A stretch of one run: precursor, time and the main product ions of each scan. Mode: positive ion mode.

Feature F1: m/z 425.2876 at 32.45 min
{"mz": [425.2872,361.1862,355.0886,343.2088,295.0760,293.1816,292.1421,290.1779,240.0290,215.0846], "rel_int": [10000,1683,2302,1649,1787,3643,1512,1719,1683,1649]}

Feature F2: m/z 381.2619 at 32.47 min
{"mz": [381.2621,348.7919,331.2197,309.1660,303.1506,283.1819,260.1181,250.9387,231.0150,184.0716], "rel_int": [10000,2126,1940,2426,2388,2052,1940,2090,2052,3022]}

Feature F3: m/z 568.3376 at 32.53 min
{"mz": [558.3994,553.2875,552.2852,472.9934,385.2711,293.2275,199.1511,187.1533,184.0761,177.1601], "rel_int": [2688,2783,3491,2971,3350,2688,2878,2595,10000,2642]}

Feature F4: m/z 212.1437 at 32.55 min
{"mz": [212.1409,203.1330,194.1346,182.0875,173.9354,170.0084,157.0478,152.9435,150.9971,100.9684], "rel_int": [10000,3621,4656,4568,4915,4741,4482,3535,6206,3535]}

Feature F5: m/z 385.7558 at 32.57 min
{"mz": [331.2130,311.1846,309.1734,295.1886,293.1764,260.2589,240.1027,163.0167,161.1227,124.9966], "rel_int": [5703,9121,10000,6143,5527,4912,5703,5264,5176,5176]}

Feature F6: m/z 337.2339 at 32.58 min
{"mz": [337.2310,328.6909,315.3782,283.1147,278.9081,276.9655,260.0633,237.0651,179.0042,120.9775], "rel_int": [10000,3684,3486,3157,3289,3354,3684,4146,3948,3684]}

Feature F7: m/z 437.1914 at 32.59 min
{"mz": [437.1909,428.2923,405.2373,405.1842,391.1636,380.2062,367.1928,329.2030,302.9011,185.0807], "rel_int": [10000,2095,2063,1777,1619,1746,1904,1968,1650,1873]}

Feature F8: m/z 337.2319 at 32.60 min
{"mz": [337.2335,305.1721,304.9220,295.2602,292.0368,276.9059,232.8923,218.8513,172.0523,154.9814], "rel_int": [10000,2053,2634,2233,2142,2142,2544,2233,2009,2590]}

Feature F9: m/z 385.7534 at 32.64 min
{"mz": [332.2283,331.2156,311.1884,309.1783,295.1951,293.1959,293.1699,291.1632,216.9228,132.8856], "rel_int": [4277,7959,10000,8354,8223,5264,5195,5527,4146,4277]}

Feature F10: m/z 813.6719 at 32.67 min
{"mz": [813.6834,811.7007,811.6653,811.6046,810.5956,770.9756,720.7448,675.5455,224.1754,184.0712], "rel_int": [4868,2764,2720,2588,4036,2412,2280,2192,2939,10000]}

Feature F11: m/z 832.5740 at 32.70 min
{"mz": [810.5336,771.7327,575.5197,396.6614,389.4041,341.3013,283.0182,251.1908,184.0738,125.0042], "rel_int": [8082,7532,6985,7532,7805,6985,7532,7397,10000,7532]}

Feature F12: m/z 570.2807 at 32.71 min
{"mz": [427.2961,398.2760,385.2694,324.2644,294.2396,184.0747,173.0842,162.0177,109.1001,98.9830], "rel_int": [4709,4360,10000,4302,5117,8545,3721,4883,4651,5757]}

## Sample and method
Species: Mus musculus
Acquired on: maXis
Material: brain
Data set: Autism MIA mouse model 20140808
Keywords: proteomics
